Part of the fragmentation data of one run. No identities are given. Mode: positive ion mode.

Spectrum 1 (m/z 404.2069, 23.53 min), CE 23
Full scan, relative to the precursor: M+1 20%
53.9199	100
164.9462	87
229.7896	97
238.1155	100

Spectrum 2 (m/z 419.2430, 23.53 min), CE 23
51.4463	92
52.7549	88
56.1621	86
68.3188	88
75.3164	84
107.3970	85
128.8770	87
136.2867	85
154.1585	100

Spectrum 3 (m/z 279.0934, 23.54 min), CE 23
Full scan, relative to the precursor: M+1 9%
107.8689	5
178.1949	5
202.0894	10
245.8927	6
276.7758	5
279.0931	100

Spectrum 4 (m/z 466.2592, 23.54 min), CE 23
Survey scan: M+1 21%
64.9497	100
160.1964	94
252.9781	90
384.3525	97

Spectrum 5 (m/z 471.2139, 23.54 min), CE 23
62.0502	16
98.9506	16
113.9900	19
186.7732	20
202.0774	94
263.7325	17
346.1441	17
471.2141	100

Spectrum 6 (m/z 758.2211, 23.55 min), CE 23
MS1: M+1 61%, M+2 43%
149.0450	7
202.0783	25
221.0850	13
225.0431	9
239.0954	18
281.0509	31
295.1039	9
299.0617	100
341.0181	6
355.0702	34
359.0282	35
415.0373	43
429.0888	49
503.1078	45

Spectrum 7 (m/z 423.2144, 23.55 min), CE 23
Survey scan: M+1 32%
54.9660	6
57.8881	6
64.8897	6
77.9275	6
88.9783	8
127.1603	6
161.1052	5
202.0778	40
203.0851	5
276.0951	5
322.1188	6
411.2820	6
417.1286	5
423.2135	100

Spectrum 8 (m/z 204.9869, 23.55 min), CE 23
88.9782	15
155.8351	13
167.2038	13
175.9392	17
202.0777	97
204.9872	100

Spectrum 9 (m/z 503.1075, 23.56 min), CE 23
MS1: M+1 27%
68.9554	16
83.9726	16
132.9640	17
140.1537	16
167.0560	19
190.8591	16
202.0777	100
228.9627	67
263.7173	17
281.0502	25
299.0628	56
406.2755	21
415.0382	51

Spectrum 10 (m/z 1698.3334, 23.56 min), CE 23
371.0967	100

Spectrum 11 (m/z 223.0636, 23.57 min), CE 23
101.0867	14
150.1469	12
202.0781	100
223.0638	75

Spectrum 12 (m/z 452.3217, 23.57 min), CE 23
66.0880	19
98.8739	21
108.0897	24
197.2389	24
202.0782	100
203.2414	22
260.9468	23
339.1858	21
372.0306	23

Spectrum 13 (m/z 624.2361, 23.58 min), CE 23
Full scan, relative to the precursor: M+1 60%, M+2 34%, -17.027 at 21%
92.9586	15
105.9088	15
202.0779	100
228.9657	23
320.3694	16
379.6804	17
400.9095	16
614.6354	16

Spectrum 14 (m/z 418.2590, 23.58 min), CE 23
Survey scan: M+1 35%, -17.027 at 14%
59.9831	15
88.9785	19
130.9426	13
162.1003	14
202.0776	100
292.6823	13

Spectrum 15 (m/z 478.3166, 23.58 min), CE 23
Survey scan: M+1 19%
81.0843	15
123.9101	18
145.1693	17
202.0780	100
397.1234	16
419.7412	19
429.8966	19

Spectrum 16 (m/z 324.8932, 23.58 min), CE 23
79.8944	17
102.1280	20
202.0772	100
228.9664	28
259.8925	18

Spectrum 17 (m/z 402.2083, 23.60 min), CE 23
56.9463	99
68.8978	88
181.0742	96
224.9530	100

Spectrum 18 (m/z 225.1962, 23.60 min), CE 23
83.1184	12
113.0521	11
175.0598	15
225.1965	100

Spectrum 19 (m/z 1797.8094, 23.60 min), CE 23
158.1531	80
163.0214	80
640.4625	100
708.6760	79
1031.0959	92
1781.9993	88

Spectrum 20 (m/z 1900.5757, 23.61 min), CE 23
195.7545	71
228.9618	97
267.5042	75
305.7277	71
312.6526	71
315.0572	100
365.8830	80
1175.2019	68
1485.7856	71

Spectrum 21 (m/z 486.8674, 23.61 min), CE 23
53.0702	100
138.8999	90
167.0428	85
228.9707	98
333.7495	97
354.3073	88

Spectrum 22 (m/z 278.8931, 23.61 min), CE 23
51.0576	100
88.8695	90

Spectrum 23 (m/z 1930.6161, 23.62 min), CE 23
170.0551	24
175.3960	23
196.2841	25
225.4642	23
228.9630	100
252.2509	22
303.7159	24
348.2979	24
559.4037	25
566.2630	25
601.9362	27
1079.7571	27

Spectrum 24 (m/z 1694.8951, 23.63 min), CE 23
152.4047	84
163.9518	73
184.7935	79
190.0061	85
510.6920	80
630.0315	83
633.8382	100
855.5343	79
886.8496	86

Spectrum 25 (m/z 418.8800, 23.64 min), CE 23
64.4589	88
65.4455	97
66.4388	94
88.9499	84
123.4215	77
124.3180	93
128.1289	100
318.1141	100

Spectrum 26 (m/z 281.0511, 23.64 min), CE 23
59.9069	53
63.0885	70
152.0651	56
228.9608	87
252.1844	63
281.0514	100

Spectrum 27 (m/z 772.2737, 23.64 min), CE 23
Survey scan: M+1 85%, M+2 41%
116.8695	75
126.8758	59
138.9323	62
218.9023	69
227.1876	76
251.0964	85
265.2928	65
295.1025	100
621.4407	72
722.6841	70

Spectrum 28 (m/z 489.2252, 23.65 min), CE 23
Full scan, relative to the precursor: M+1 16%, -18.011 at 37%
102.9258	5
177.7944	5
195.9421	5
212.7927	5
228.9646	7
261.2579	5
383.7842	5
400.9852	5
424.9436	5
457.1878	5
484.5327	5
489.2246	100

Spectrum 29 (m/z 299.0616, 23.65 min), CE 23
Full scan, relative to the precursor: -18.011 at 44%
50.9570	66
56.0868	72
60.0555	71
70.0849	90
75.9688	80
225.1271	97
228.9699	100

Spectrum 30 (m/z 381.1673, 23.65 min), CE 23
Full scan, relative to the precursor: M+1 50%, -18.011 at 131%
113.0080	6
202.0894	11
230.1732	6
344.2639	7
375.2659	8
381.1674	100

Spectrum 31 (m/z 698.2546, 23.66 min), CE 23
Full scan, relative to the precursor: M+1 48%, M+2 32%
98.0910	56
100.0360	58
114.9147	57
193.1888	52
228.9717	65
239.0956	52
295.1040	100
299.0633	52

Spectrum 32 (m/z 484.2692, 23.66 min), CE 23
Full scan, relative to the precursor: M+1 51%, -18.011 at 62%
71.5027	28
101.4044	33
106.7744	30
150.2374	30
153.7554	31
155.2118	30
259.6781	32
260.0724	36
409.6603	34
484.2743	100

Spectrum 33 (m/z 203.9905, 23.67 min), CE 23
56.9087	22
61.9267	23
202.0895	35
203.9904	100

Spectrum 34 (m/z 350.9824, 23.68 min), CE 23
54.0677	37
82.1893	34
90.9767	94
132.3083	40
282.9051	100

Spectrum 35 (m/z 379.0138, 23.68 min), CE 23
52.2369	100
59.4169	91
66.1829	93
88.5350	95
222.1427	97
268.7578	85
274.5116	90
308.7159	91

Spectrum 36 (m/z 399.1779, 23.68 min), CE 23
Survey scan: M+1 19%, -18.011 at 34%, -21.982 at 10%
88.0510	2
93.9234	2
205.8015	2
388.2985	2
399.1775	100

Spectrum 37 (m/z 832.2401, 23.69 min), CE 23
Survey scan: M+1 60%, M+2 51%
130.1334	10
148.9128	12
202.0892	17
221.0848	13
239.0956	10
281.0510	18
295.1039	11
299.0620	30
355.0700	100
429.0900	23
485.3453	11
501.1222	11
503.1092	13
625.6108	10

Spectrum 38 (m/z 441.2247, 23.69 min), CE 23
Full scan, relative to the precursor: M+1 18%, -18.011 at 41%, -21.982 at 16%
71.9406	4
121.0240	4
198.1992	4
228.9642	4
238.1203	4
240.1086	4
338.7804	4
407.4595	4
418.9764	4
441.2245	100

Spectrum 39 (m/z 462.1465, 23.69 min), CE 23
76.9872	87
162.1844	95
179.0100	83
247.2227	84
249.7249	91
288.9954	85
371.8848	100

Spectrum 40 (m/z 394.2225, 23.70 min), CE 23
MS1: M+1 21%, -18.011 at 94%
111.0939	55
131.9715	56
147.0201	50
157.8306	59
202.0894	100
242.1992	52

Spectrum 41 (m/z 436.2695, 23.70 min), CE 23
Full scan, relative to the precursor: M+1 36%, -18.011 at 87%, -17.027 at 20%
86.0450	100
184.1476	93
257.2047	94
400.3418	96

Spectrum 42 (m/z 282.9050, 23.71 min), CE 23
121.1083	100
228.9682	92

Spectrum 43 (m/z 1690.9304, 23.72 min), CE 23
175.8292	59
202.0893	100
208.7326	60
211.5745	61
226.3102	68
230.7167	62
253.7967	65
373.2824	64
454.8173	71
487.4700	61
641.1012	56
900.8700	66
925.0974	59
1432.2156	82

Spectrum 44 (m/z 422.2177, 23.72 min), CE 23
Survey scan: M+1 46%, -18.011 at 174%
68.8909	47
77.0018	52
82.8756	56
83.0004	45
125.1081	54
202.0895	100

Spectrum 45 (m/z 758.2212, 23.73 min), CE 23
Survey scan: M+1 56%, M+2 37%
88.9782	8
149.0446	10
221.0849	16
225.0436	13
239.0953	18
281.0509	40
285.0101	8
299.0617	100
341.0176	16
355.0703	45
359.0290	28
415.0361	46
429.0882	57
503.1072	45

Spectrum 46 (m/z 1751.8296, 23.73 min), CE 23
228.9634	83
261.2087	65
262.2432	71
287.9799	61
458.3779	68
493.4175	100
653.6597	72
1555.5861	66
1700.0957	71

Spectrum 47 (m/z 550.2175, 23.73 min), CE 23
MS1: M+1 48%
59.0132	88
68.0405	87
90.9764	79
132.1079	93
322.2134	100
413.2738	94
521.8790	100

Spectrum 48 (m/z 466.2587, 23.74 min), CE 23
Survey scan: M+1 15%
107.9893	74
132.0225	80
191.9678	76
219.1419	72
220.1976	100
258.0236	69
271.8205	66
308.9293	77
375.0163	76
429.9167	77
460.3950	84

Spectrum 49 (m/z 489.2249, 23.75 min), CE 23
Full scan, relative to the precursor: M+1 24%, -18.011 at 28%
116.9366	52
202.0895	100
285.8817	44
324.9312	58
342.0839	52
418.3795	53
451.5490	58

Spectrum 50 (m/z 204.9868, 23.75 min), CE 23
61.9479	12
62.0305	13
88.9784	13
202.0895	21
204.9869	100

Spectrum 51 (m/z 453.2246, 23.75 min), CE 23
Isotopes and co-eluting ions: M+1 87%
60.9172	31
153.8992	28
202.0894	48
220.9127	27
453.2241	100

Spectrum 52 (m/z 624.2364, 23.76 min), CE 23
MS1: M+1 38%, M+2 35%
72.8971	50
202.0895	100
210.1918	52
254.9763	57
295.9492	53
358.7803	58
396.0019	63

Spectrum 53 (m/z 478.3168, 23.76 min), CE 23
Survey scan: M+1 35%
88.0118	95
101.1188	82
103.9661	80
212.0034	93
228.9605	88
277.0590	100
299.0918	78

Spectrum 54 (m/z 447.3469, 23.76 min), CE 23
56.9137	69
63.9244	65
82.9449	75
118.1021	71
306.7998	70
395.2691	70
429.1463	100

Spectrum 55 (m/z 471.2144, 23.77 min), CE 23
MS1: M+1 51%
228.9644	23
262.8115	19
333.8238	19
471.2133	100

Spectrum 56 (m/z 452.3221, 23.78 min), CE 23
174.8956	31
200.0729	33
228.9711	100
321.1919	30

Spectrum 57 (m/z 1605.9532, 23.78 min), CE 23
170.7201	69
187.4491	80
190.8013	82
200.6331	84
268.9889	69
341.9482	76
498.4684	89
624.3198	91
777.3760	100
1417.1917	82
1500.9592	85

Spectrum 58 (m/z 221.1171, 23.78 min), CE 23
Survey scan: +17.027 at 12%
52.8954	4
90.9767	25
123.8575	4
146.1919	4
221.1173	100

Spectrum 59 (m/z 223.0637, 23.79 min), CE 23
59.9485	20
95.1106	19
145.1061	17
146.9279	20
157.9733	17
177.7999	18
178.0816	22
180.1182	20
223.0630	100

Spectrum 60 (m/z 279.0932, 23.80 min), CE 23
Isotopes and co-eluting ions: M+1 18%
69.8948	5
223.0355	5
279.0931	100

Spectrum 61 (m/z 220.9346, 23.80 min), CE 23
90.9766	100
146.0855	15
202.0895	29

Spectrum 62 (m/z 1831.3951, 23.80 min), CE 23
189.7433	89
190.6963	85
199.8149	85
280.3222	100
347.9666	81
349.4171	83
739.6452	94
902.6996	92
1428.0786	88

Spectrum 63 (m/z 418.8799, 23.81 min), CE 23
88.9551	16
88.9785	17
125.0982	17
160.1471	14
202.0779	100
212.1159	18
228.9659	83
267.2893	16
319.1480	16

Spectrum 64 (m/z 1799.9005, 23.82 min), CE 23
268.0566	93
287.6413	100
311.3044	90
1270.7471	96

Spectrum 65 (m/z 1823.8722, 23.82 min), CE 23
150.2790	18
171.7588	17
202.0776	100
312.6657	17
387.7712	17
395.2671	17
533.9194	18
596.2644	17
628.2498	16
973.8552	16
1236.2878	19
1478.6678	17
1478.9817	18
1523.0239	18

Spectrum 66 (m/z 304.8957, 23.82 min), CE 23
68.8728	22
88.9781	29
129.4120	22
148.4897	20
202.0776	100
204.5634	23
209.4456	19
233.7445	22

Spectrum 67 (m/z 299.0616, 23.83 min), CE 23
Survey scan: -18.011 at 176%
73.9298	15
139.1450	15
169.1866	13
202.0777	100
212.9361	14
225.1277	23
228.9044	16
228.9657	16
299.0616	16

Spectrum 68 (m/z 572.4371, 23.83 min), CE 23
140.0957	18
161.9318	19
202.0773	100
203.0814	18
228.9664	88
335.1744	20
381.3056	17
479.8790	17

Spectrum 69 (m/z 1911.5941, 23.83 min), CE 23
150.1397	18
161.6789	17
202.0779	100
203.8867	16
222.8415	17
228.9689	28
266.8358	18
306.5930	18
307.2127	17
309.1275	18
355.9993	18
501.5453	17
683.8426	18
882.6591	18

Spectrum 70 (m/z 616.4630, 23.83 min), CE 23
161.8160	19
200.0554	21
202.0777	100
225.9083	19
272.9288	22
340.8895	23
380.1896	22
409.1414	21
410.8165	21
427.7973	20
443.7919	18
485.9359	20
533.1559	19
595.3154	20

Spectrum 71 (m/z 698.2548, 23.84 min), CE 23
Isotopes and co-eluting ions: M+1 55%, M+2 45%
174.0995	21
202.0779	100
228.9649	25
275.8783	18
299.0637	16
445.2213	19
452.8052	22
516.8237	20
604.6921	19
646.3094	19
673.7117	19

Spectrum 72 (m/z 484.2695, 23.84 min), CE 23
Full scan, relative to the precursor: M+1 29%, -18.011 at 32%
202.0779	100
205.9989	17
216.1195	18
299.3539	20
402.9986	18
417.0439	21
484.2764	64

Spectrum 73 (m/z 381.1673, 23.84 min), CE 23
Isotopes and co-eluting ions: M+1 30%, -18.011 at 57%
155.0164	6
202.0778	32
205.0312	6
228.9613	12
228.9740	7
357.2071	6
381.1673	100

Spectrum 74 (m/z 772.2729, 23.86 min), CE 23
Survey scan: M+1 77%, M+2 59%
324.3522	84
353.9789	82
442.7821	95
492.1424	100
530.4683	83
636.4420	95
712.1094	86

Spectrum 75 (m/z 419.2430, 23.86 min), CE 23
165.1814	34
168.8820	36
207.0375	38
228.9569	53
228.9704	100
411.1236	29

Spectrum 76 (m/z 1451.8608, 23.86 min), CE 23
239.9455	96
308.7174	80
352.1850	99
394.9193	83
656.8182	88
705.6497	86
723.9408	100
871.1766	93
1113.8531	92

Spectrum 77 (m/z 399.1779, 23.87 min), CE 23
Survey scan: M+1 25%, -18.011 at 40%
54.0592	2
88.9786	3
134.0883	2
151.1150	2
228.9710	3
399.1778	100

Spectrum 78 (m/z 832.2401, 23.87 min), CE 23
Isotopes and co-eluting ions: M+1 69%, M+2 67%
88.9247	9
88.9782	10
111.9120	9
228.9577	8
239.0952	15
281.0511	15
299.0623	26
355.0700	100
359.0276	13
415.0359	16
429.0916	9
503.1089	10
640.0199	10
815.5493	8

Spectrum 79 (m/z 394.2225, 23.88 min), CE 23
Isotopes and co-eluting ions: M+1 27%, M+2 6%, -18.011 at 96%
52.9344	50
88.9782	100
228.9659	67

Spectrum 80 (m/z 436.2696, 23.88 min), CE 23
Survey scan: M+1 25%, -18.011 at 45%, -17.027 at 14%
50.9904	93
66.9527	93
99.0712	92
172.8029	99
191.1749	100
195.0013	98
346.4149	98

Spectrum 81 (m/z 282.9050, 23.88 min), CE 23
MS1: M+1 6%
54.2941	82
54.5726	76
72.1555	71
94.5592	74
123.3371	76
145.2973	70
146.3034	65
228.9613	100

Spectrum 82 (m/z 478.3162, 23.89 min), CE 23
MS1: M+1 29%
88.9784	100
102.1406	79
103.0990	85
104.7803	92
150.3847	85
238.6304	95

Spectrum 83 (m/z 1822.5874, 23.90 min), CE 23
189.3388	96
196.9438	85
214.8567	82
231.0601	78
369.9114	85
580.1699	100

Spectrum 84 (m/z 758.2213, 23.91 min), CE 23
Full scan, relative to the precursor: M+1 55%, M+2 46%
149.0453	16
202.0894	12
221.0850	15
225.0426	8
239.0950	22
281.0501	42
299.0616	100
341.0181	14
355.0697	65
359.0286	53
415.0366	53
429.0887	69
503.1074	44
758.2141	7

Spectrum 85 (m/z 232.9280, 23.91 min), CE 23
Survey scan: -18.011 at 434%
64.9970	59
77.1009	53
228.9687	100
231.0246	55

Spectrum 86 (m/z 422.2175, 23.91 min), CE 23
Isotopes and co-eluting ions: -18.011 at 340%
56.8388	86
67.3817	80
95.0210	84
101.2225	98
129.1833	98
185.8341	100
233.1238	83
264.5139	99

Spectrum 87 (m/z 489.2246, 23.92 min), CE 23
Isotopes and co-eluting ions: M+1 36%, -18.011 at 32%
62.0678	4
66.0809	4
174.8298	4
259.1300	5
400.9852	5
405.4197	5
489.2249	100

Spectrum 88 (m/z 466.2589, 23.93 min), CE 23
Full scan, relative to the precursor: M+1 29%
88.9111	46
228.9577	75
228.9724	100
290.2594	52
370.8746	40
453.4727	39

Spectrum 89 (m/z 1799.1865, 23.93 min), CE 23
156.9270	81
219.3141	89
520.0772	90
550.3967	80
908.5207	85
977.8646	88
1117.6667	100
1291.9615	95
1382.5737	87
1562.6349	97
1590.4423	89

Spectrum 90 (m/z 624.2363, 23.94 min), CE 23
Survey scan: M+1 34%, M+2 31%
118.0896	78
132.1256	78
133.0594	80
228.9642	100
377.3409	74
380.0804	76
488.4090	71
532.3942	68
536.2494	77

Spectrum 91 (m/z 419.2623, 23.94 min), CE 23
108.0157	64
202.0661	100
227.1466	61
228.9632	99
280.9166	49
407.1647	62

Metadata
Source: Homo sapiens
Instrument: Thermo Orbitrap Exploris 240
Treatment: mock infection
Material: cultured fibroblast cells
Time: 24 hours post infection
Strain: HFF-hTERT fibroblasts
Sample: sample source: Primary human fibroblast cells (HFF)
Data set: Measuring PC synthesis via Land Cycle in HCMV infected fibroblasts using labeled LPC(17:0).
